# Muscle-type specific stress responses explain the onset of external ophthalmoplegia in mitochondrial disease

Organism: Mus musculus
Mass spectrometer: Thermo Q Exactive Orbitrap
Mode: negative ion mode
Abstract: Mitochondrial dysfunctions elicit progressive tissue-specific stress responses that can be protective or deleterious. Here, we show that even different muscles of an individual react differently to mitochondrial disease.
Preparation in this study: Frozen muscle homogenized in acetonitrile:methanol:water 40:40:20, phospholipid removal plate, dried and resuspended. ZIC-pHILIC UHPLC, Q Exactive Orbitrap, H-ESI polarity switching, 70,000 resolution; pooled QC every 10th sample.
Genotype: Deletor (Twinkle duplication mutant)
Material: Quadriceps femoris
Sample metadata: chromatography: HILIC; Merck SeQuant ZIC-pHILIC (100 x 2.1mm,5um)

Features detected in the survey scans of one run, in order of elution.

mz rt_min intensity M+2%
101.025 13.46 2.4e5 -
90.972 13.50 2.5e5 -
135.066 13.58 4.0e5 -
154.062 13.62 3.2e5 -
129.020 13.62 2.8e5 -
102.057 13.62 2.0e5 -
96.970 13.68 4.7e6 -
71.014 13.70 2.4e5 -
85.030 13.72 3.0e5 -
91.029 13.74 6.3e5 -
115.040 13.74 2.4e5 -
61.044 13.76 9.2e5 -
101.025 13.78 2.7e5 -
60.981 13.80 7.3e6 -
89.023 13.81 7.8e5 -
74.025 13.81 2.5e5 -
165.041 13.85 2.1e5 -
60.989 13.87 1.8e6 -
103.041 13.91 3.6e5 -
101.061 14.01 3.5e5 -
84.009 14.09 1.7e6 -
143.108 14.09 2.2e5 -
60.010 14.11 6.5e5 -
60.998 14.15 2.1e6 -
136.950 14.15 4.5e5 -
103.041 14.17 2.1e5 -
59.014 14.25 2.7e6 -
61.006 14.29 6.4e6 -
60.999 14.29 1.7e6 -
61.006 14.37 4.7e6 -
89.047 14.39 3.5e5 -
91.668 14.39 2.0e5 -
103.041 14.41 2.9e5 -
59.997 14.43 2.5e5 -
60.987 14.47 1.3e6 -
60.979 14.55 1.4e6 -
89.002 14.57 2.9e5 -
60.021 14.59 3.8e5 -
91.022 14.65 4.6e5 -
114.056 14.65 4.2e5 -
85.030 14.65 3.1e5 -
62.013 14.65 3.0e5 -
283.264 14.67 3.6e5 -
143.108 14.67 3.2e5 -
59.985 14.69 4.4e5 -
129.056 14.71 4.2e5 -
117.020 14.73 2.7e5 -
59.014 14.83 2.9e6 -
61.005 14.89 1.8e6 -
74.025 14.89 2.4e5 -
85.030 14.89 2.2e5 -
145.098 14.97 2.5e6 -
103.041 14.99 4.2e5 -
100.986 14.99 2.3e5 -
143.108 15.03 3.2e5 -
145.098 15.04 5.7e6 -
135.066 15.06 2.9e5 -
192.023 15.10 2.3e5 -
133.014 15.14 5.1e5 -
237.125 15.14 3.5e5 -
101.061 15.16 3.2e5 -
115.040 15.16 2.6e5 -
128.036 15.16 2.2e5 -
62.013 15.28 3.6e5 -
283.264 15.28 2.7e5 -
136.950 15.30 3.1e5 -
103.041 15.38 2.6e5 -
74.025 15.38 2.5e5 -
89.002 15.40 2.9e5 -
60.980 15.48 8.2e6 -
59.985 15.48 4.1e5 -
85.030 15.50 2.2e5 -
101.025 15.54 2.6e5 -
133.014 15.56 2.5e5 -
59.014 15.60 3.1e6 -
131.083 15.66 7.6e5 -
115.040 15.66 3.3e5 -
60.990 15.68 2.5e6 -
89.047 15.68 3.5e5 -
143.108 15.68 2.8e5 -
173.105 15.70 8.2e6 -
117.020 15.70 2.4e5 -
89.048 15.82 2.3e5 -
59.985 15.86 4.6e5 -
61.006 15.88 6.1e6 -
60.988 15.91 2.0e6 -
74.025 15.91 3.1e5 -
60.990 15.94 4.0e6 -
101.025 15.94 2.0e5 -
62.013 16.00 3.2e5 -
85.030 16.01 2.5e5 -
61.006 16.19 7.1e6 -
59.014 16.25 3.0e6 -
90.972 16.25 2.5e5 -
136.950 16.33 4.2e5 -
103.041 16.43 3.2e5 -
60.021 16.47 3.5e5 -
143.108 16.49 3.3e5 -
60.979 16.53 2.4e6 -
78.959 16.55 3.5e5 -
59.997 16.59 2.4e5 -
101.061 16.69 4.1e5 -
237.124 16.71 3.0e5 -
61.006 16.79 7.1e6 -
60.981 16.81 3.8e6 -
59.014 16.83 2.9e6 -
135.066 16.87 2.7e5 -
61.006 16.91 7.7e6 -
116.072 16.91 4.3e5 -
89.047 17.01 3.3e5 -
120.973 17.03 3.5e5 -
61.006 17.09 7.5e6 -
143.108 17.13 3.0e5 -
103.041 17.13 2.7e5 -
90.972 17.13 2.4e5 -
59.014 17.15 3.0e6 -
61.005 17.23 2.8e6 -
87.045 17.39 1.8e5 -
61.005 17.45 7.1e6 -
101.025 17.45 2.8e5 -
85.030 17.45 2.7e5 -
101.061 17.47 3.5e5 -
59.997 17.49 3.4e5 -
62.013 17.49 2.9e5 -
157.123 17.51 5.1e5 -
128.036 17.61 2.5e5 -
59.014 17.63 2.5e6 -
120.973 17.69 2.6e5 -
60.980 17.83 7.3e6 -
60.011 17.83 4.2e5 -
101.025 17.87 2.9e5 -
61.044 17.91 1.1e6 -
61.006 17.93 7.1e6 -
60.980 17.93 6.9e6 -
60.982 17.95 1.8e6 -
114.056 17.95 1.7e5 -
101.061 17.99 2.8e5 -
135.066 18.01 2.3e5 -
120.973 18.03 4.0e5 -
74.025 18.03 3.2e5 -
90.972 18.07 3.0e5 -
61.006 18.09 5.1e6 -
60.995 18.11 6.0e6 -
88.041 18.17 1.0e6 -
59.014 18.19 2.8e6 -
100.986 18.19 2.3e5 -
85.030 18.21 2.3e5 -
59.025 18.27 3.3e5 -
103.041 18.27 2.2e5 -
120.973 18.31 3.9e5 -
135.066 18.43 2.2e5 -
103.041 18.45 3.3e5 -
172.970 18.45 2.2e5 -
143.108 18.49 3.2e5 -
59.014 18.51 3.3e6 -
61.005 18.53 7.2e6 -
59.997 18.53 3.0e5 -
61.006 18.55 4.6e6 -
136.950 18.55 2.7e5 -
60.988 18.63 2.1e6 -
61.031 18.63 5.0e5 -
61.006 18.67 7.4e6 -
90.972 18.71 3.3e5 -
85.030 18.71 2.4e5 -
59.997 18.81 2.4e5 -
101.061 18.83 3.5e5 -
103.041 18.87 3.2e5 -
136.950 18.91 4.0e5 -
90.972 18.91 2.8e5 -
61.031 18.93 5.0e5 -
59.997 18.95 3.8e5 -
91.668 18.99 1.9e5 -
237.124 19.07 2.1e5 -
59.014 19.09 3.1e6 -
103.015 19.09 4.4e5 -
60.021 19.09 3.3e5 -
60.987 19.11 1.3e6 -
61.006 19.15 7.2e6 -
143.108 19.17 3.3e5 -
74.025 19.17 2.3e5 -
60.980 19.31 8.4e6 -
59.985 19.31 3.5e5 -
61.005 19.33 7.7e6 -
172.970 19.35 2.6e5 -
237.124 19.37 2.6e5 -
59.014 19.45 2.7e6 -
89.047 19.53 2.7e5 -
89.027 19.55 3.9e5 -
60.989 19.57 1.5e6 -
90.972 19.57 2.9e5 -
60.981 19.61 8.0e6 -
116.072 19.63 4.5e5 -
74.025 19.67 3.4e5 -
59.014 19.69 2.9e6 -
94.994 19.69 1.2e6 -
115.040 19.69 2.7e5 -
89.022 19.71 3.7e5 -
237.125 19.71 2.4e5 -
136.950 19.79 3.7e5 -
62.013 19.81 3.1e5 -
103.041 19.85 3.3e5 -
143.108 19.87 2.8e5 -
60.955 19.93 4.3e5 -
60.998 19.95 1.5e6 -
59.025 19.99 5.9e5 -
89.002 20.03 3.1e5 -
60.990 20.07 3.3e6 -
61.005 20.09 6.8e6 -
60.997 20.09 1.7e6 -
237.125 20.15 2.8e5 -
61.006 20.17 5.5e6 -
89.022 20.19 3.2e5 -
131.035 20.19 1.9e5 -
60.980 20.25 6.4e6 -
61.006 20.27 8.0e6 -
71.014 20.27 3.2e5 -
74.994 20.29 1.3e6 -
135.066 20.33 2.3e5 -
59.014 20.37 3.2e6 -
101.025 20.39 3.7e5 -
60.010 20.49 1.2e6 -
59.014 20.72 3.1e6 -
115.077 20.72 2.2e5 -
61.005 20.74 7.8e6 -
60.988 20.74 2.2e6 -
60.998 20.74 2.1e6 -
59.025 20.74 5.0e5 -
101.025 20.74 2.3e5 -
88.041 20.81 1.0e6 -
129.056 20.81 5.4e5 -
112.052 20.82 1.8e6 -
60.981 20.88 7.9e6 -
61.005 20.91 4.0e6 -
62.013 20.93 4.5e5 -
121.041 20.97 7.8e5 -
165.041 20.99 3.8e5 -
59.025 21.01 5.9e5 -
227.202 21.05 2.1e5 -
60.998 21.07 1.8e6 -
60.989 21.07 1.7e6 -
59.014 21.09 3.7e6 -
61.006 21.11 6.7e6 -
91.022 21.19 5.8e5 -
62.013 21.19 4.9e5 -
80.012 21.21 2.7e5 -
59.014 21.35 4.0e6 -
61.012 21.35 7.7e5 -
137.941 21.35 4.1e5 -
100.947 21.35 4.0e5 -
103.015 21.35 3.5e5 -
61.006 21.39 6.0e6 -
60.980 21.41 5.7e6 -
60.988 21.41 2.5e6 -
61.000 21.43 1.3e6 -
135.066 21.43 2.8e5 -
98.950 21.45 8.0e5 -
60.990 21.53 3.1e6 -
135.945 21.53 9.3e5 -
60.010 21.55 8.4e5 -
101.061 21.57 4.8e5 -
59.996 21.61 5.7e5 -
59.014 21.65 3.7e6 -
239.060 21.67 3.7e5 -
116.072 21.67 3.6e5 -
135.066 21.67 2.6e5 -
227.202 21.69 2.9e5 -
143.108 21.77 6.0e5 -
60.022 21.77 4.7e5 -
256.236 21.79 3.6e5 -
61.005 21.81 7.2e6 -
60.930 21.91 4.3e5 -
91.029 21.91 3.3e5 -
60.021 21.95 5.5e5 -
85.030 21.97 4.3e5 -
94.981 22.01 1.9e6 -
103.015 22.01 3.4e5 -
60.998 22.03 1.8e6 -
60.988 22.03 1.2e6 -
60.022 22.03 4.9e5 -
60.955 22.03 4.3e5 -
144.976 22.09 3.4e5 -
56.996 22.11 7.0e5 -
129.056 22.11 5.3e5 -
75.009 22.17 3.4e5 -
143.108 22.21 4.1e5 -
60.988 22.23 1.6e6 -
60.995 22.25 4.6e6 -
59.014 22.29 3.6e6 -
135.971 22.31 3.2e5 -
56.996 22.37 6.9e5 -
60.022 22.37 5.4e5 -
122.968 22.37 2.4e5 -
60.988 22.39 1.8e6 -
144.975 22.41 3.2e5 -
166.958 22.43 3.1e5 -
227.202 22.43 2.7e5 -
165.041 22.45 2.8e5 -
59.014 22.47 3.8e6 -
100.986 22.47 1.7e6 -
135.066 22.53 2.6e5 -
59.025 22.63 3.6e5 -
75.009 22.69 3.7e5 -
85.030 22.73 4.2e5 -
188.940 22.75 5.4e5 -
143.108 22.75 4.8e5 -
135.066 22.75 3.6e5 -
61.044 22.81 1.1e6 -
61.006 22.83 6.9e6 -
61.012 22.83 9.3e5 -
59.014 22.86 3.3e6 -
61.005 22.88 7.6e6 -
103.015 22.96 3.5e5 -
85.030 22.98 4.2e5 -
135.066 23.08 3.3e5 -
91.029 23.10 2.6e5 -
228.932 23.12 2.7e5 -
256.236 23.20 3.9e5 -
184.968 23.24 2.9e5 -
135.945 23.30 3.0e5 -
60.991 23.32 5.6e6 -
400.868 23.36 2.2e5 -
60.990 23.40 1.9e6 -
101.061 23.42 5.9e5 -
103.015 23.44 3.2e5 -
91.668 23.46 2.2e5 -
60.010 23.50 4.7e5 -
59.014 23.60 3.3e6 -
96.970 23.60 3.4e5 -
135.971 23.62 4.4e5 -
87.046 23.64 2.8e5 -
75.009 23.66 4.7e5 -
56.996 23.70 1.3e6 -
124.002 23.80 3.2e5 -
56.996 23.82 1.5e6 -
59.014 23.84 2.9e6 -
61.006 23.90 5.0e6 -
60.997 23.90 1.8e6 -
60.980 23.94 5.0e6 -
